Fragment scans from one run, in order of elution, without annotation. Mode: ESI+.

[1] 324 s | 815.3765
116.966 5
184.074 3
195.035 73
232.985 3
324.903 2
324.911 3
427.012 34
445.042 2
518.932 3
580.331 3
603.031 71
609.283 4
621.040 65
621.115 2
621.345 10
797.056 42
800.532 2
815.367 100

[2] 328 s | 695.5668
187.081 1
328.324 1
482.487 5
488.483 5
506.495 4
512.501 13
580.538 22
636.494 24
693.366 2
695.567 100

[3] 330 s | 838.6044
184.074 17
741.520 3
780.555 100
838.606 23

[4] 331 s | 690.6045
125.000 3
184.074 100
185.077 18
672.555 4

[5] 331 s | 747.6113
86.102 1
125.001 2
184.074 50
689.562 27
729.584 3
747.600 100

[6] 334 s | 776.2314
184.073 24
223.064 15
266.998 9
281.050 23
341.017 10
355.068 33
371.100 30
429.084 33
445.121 29
503.106 17
519.140 6
593.454 8
690.480 6
717.432 6
730.531 25
741.207 7
752.524 18
776.230 100

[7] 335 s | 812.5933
184.073 24
502.330 4
547.465 2
569.450 2
584.320 3
752.515 11
753.432 2
754.538 100
794.596 3
812.599 26

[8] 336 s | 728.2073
86.096 4
184.074 100
184.095 16
185.076 15
703.557 3

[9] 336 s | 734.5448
184.072 16
185.075 6
185.085 1
186.077 4
186.085 1
187.086 1
551.467 1
551.517 1
554.512 5
572.517 1
572.539 2
593.506 3
609.245 6
616.176 7
734.552 100

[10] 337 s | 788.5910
184.073 19
594.484 2
730.537 100
788.587 32

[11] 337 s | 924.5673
184.074 14
730.538 100
924.564 27

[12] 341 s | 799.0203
184.074 100
411.052 29
719.473 6
780.552 6
790.559 17

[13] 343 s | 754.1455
184.073 100
185.077 3

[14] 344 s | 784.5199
125.000 7
184.073 100
184.095 2
185.076 6
186.076 6
219.174 41
597.485 3
741.452 3
780.550 15
784.515 14

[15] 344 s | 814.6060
184.073 18
631.470 8
755.465 9
756.553 100

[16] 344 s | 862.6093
184.072 19
264.267 7
520.494 7
520.514 11
524.322 5
526.321 7
597.483 7
700.562 5
779.534 5
780.563 5
802.466 4
802.526 6
802.541 10
804.552 100
844.612 11
844.649 4
855.506 8
862.621 31

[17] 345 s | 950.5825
184.073 11
756.553 100
950.585 24

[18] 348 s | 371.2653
93.077 18
116.967 15
118.921 5
162.947 75
195.039 40
222.042 21
371.267 100

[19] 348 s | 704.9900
86.099 2
125.001 5
184.074 100
185.077 19
686.568 3

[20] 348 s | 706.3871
125.001 6
184.074 100
185.077 35
186.078 15
704.422 2

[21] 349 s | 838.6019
184.073 18
780.553 100
838.599 14

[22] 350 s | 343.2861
82.066 4
86.097 9
96.080 3
125.001 20
184.072 93
235.270 2
256.261 3
264.267 100
264.289 3
343.283 16

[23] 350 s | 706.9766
86.097 3
125.000 4
184.073 100
185.076 37
186.078 29
187.082 4
688.571 5
704.364 2

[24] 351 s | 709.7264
184.073 37
185.076 16
186.081 15
187.081 5
280.264 2
496.506 5
502.496 9
502.533 3
520.522 8
524.819 3
526.516 60
648.455 2
650.511 100
650.565 2

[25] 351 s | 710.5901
184.072 24
185.075 1
186.084 3
526.543 4
527.513 30
651.483 6
651.513 36
651.544 6
710.590 100

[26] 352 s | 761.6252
124.999 5
184.073 100
185.080 3
186.077 2
502.507 2
703.575 70
756.539 13
756.563 11

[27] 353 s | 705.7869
125.000 3
184.074 100
185.077 35
186.078 16
687.569 4
703.343 3

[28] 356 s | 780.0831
125.000 3
184.074 100
185.079 13
504.339 8
596.459 11
596.482 13
597.508 5
720.459 32

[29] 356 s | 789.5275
184.074 28
185.078 7
361.284 7
362.296 12
478.308 5
502.329 5
509.328 2
600.513 11
606.521 13
647.487 3
647.503 20
648.505 100
730.501 17

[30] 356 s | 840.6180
184.073 16
782.568 100
840.606 28

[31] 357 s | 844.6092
184.074 17
236.257 4
264.266 10
352.154 3
408.208 6
502.493 9
504.520 4
520.505 5
661.433 10
782.551 3
782.580 4
784.522 3
785.445 20
785.479 10
785.571 3
786.573 5
826.568 4
844.606 100

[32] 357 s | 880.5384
184.072 4
502.326 3
600.282 2
603.535 100
820.514 4
863.547 8
863.577 3
880.539 44

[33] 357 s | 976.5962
184.074 12
782.570 100
976.599 21

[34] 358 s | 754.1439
146.983 14
184.072 11
500.320 26
502.329 11
528.511 22
546.519 27
568.506 76
569.510 23
570.512 75
597.494 19
598.493 24
599.494 25
692.495 55
692.541 11
693.503 27
694.508 100
732.504 21
751.561 20

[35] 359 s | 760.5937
86.097 3
125.000 3
164.007 3
184.073 100
185.076 16
186.079 14
187.076 3
313.274 3
528.503 4
546.527 5
597.485 12
619.469 29
619.498 4
717.448 24
728.558 5
758.206 5

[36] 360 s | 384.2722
86.097 5
93.071 2
118.921 12
135.923 1
162.946 31
222.022 11
262.249 13
264.254 3
264.269 2
322.235 2
375.266 35
375.302 1
384.272 100

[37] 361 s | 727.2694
124.997 6
184.073 100
522.524 12
668.500 54

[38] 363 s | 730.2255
124.999 7
184.073 100
185.073 4

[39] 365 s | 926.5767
184.073 15
732.553 100
926.577 17

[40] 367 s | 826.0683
184.073 17
367.196 9
419.257 7
478.330 85
479.329 26
491.252 6
550.262 8
550.328 100
551.333 33
551.364 8
623.508 30
624.504 29
661.921 9
697.417 13
697.934 24
785.441 20
786.443 12
823.452 11

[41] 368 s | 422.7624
71.094 2
86.099 5
95.102 3
105.000 3
157.030 4
367.193 100
419.258 7
422.764 23

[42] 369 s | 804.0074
125.002 6
184.074 100
185.077 12
526.330 8
528.337 6
540.346 6
621.485 7
745.467 5
745.505 3
782.559 8
782.587 7
783.571 14

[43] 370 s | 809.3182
86.096 3
125.000 6
184.074 100
185.076 14
186.077 5
478.328 9
526.328 16
599.506 3
668.514 3
805.986 3
806.022 3
807.010 7
807.477 3

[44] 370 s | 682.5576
252.271 4
256.274 2
264.267 34
282.284 8
502.493 16
504.518 2
520.497 3
520.511 2
680.420 2
682.557 100

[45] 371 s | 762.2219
86.098 2
125.001 12
127.004 4
166.062 5
184.074 100
184.851 2
185.076 27
186.077 21
187.081 5
478.332 4
496.345 5
758.566 39
759.134 3
760.574 6

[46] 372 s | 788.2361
125.002 23
166.065 7
184.073 100
184.094 3
184.934 3
478.324 8
496.346 4
526.323 3
758.571 5
759.595 7
782.567 81
783.563 5

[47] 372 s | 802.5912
184.071 30
219.174 4
802.600 100

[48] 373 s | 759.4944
86.099 3
125.000 8
184.074 100
185.076 33
497.342 2
757.164 10

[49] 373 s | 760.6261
86.098 2
125.000 6
184.074 100
185.076 48
186.078 22
758.161 10

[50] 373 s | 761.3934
86.099 3
125.001 6
184.073 100
185.076 38
186.078 19
758.168 4
759.157 2

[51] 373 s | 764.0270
127.003 12
184.072 88
184.093 8
185.077 63
186.077 61
187.080 25
188.077 6
623.504 100

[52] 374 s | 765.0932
623.501 100
624.504 11

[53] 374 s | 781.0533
146.980 17
149.139 4
184.073 18
575.500 30
597.485 100
721.475 83

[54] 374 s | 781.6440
86.101 4
125.000 3
146.982 7
184.074 100
575.501 5
576.500 15
597.485 10
598.488 52
721.474 9
722.481 71
763.610 6
779.036 5
779.091 5
779.138 4

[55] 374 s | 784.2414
86.098 2
125.001 6
184.073 100
185.076 17

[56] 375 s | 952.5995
184.073 14
758.568 100
952.592 16

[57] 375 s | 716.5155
184.073 7
575.501 100
716.515 20

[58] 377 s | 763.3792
86.099 5
125.005 6
184.074 100
185.077 48
186.078 73
187.082 17
187.092 5
188.081 14
500.373 15
576.506 8
623.503 97

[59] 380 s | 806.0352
125.001 4
146.980 2
184.073 100
185.072 8
504.355 3
621.480 2
622.487 21
623.499 16
623.530 3
746.482 6
747.486 9
747.505 9
747.544 4
784.588 35
785.585 48
786.592 12

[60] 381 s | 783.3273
124.999 7
184.073 100
185.075 7
502.342 3
526.323 2
600.514 2
758.569 3
781.564 7

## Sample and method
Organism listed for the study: Homo sapiens/Rattus norvegicus
Study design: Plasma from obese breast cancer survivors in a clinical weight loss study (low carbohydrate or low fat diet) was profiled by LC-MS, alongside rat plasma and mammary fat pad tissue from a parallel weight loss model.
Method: QTOF positive mode
Dataset: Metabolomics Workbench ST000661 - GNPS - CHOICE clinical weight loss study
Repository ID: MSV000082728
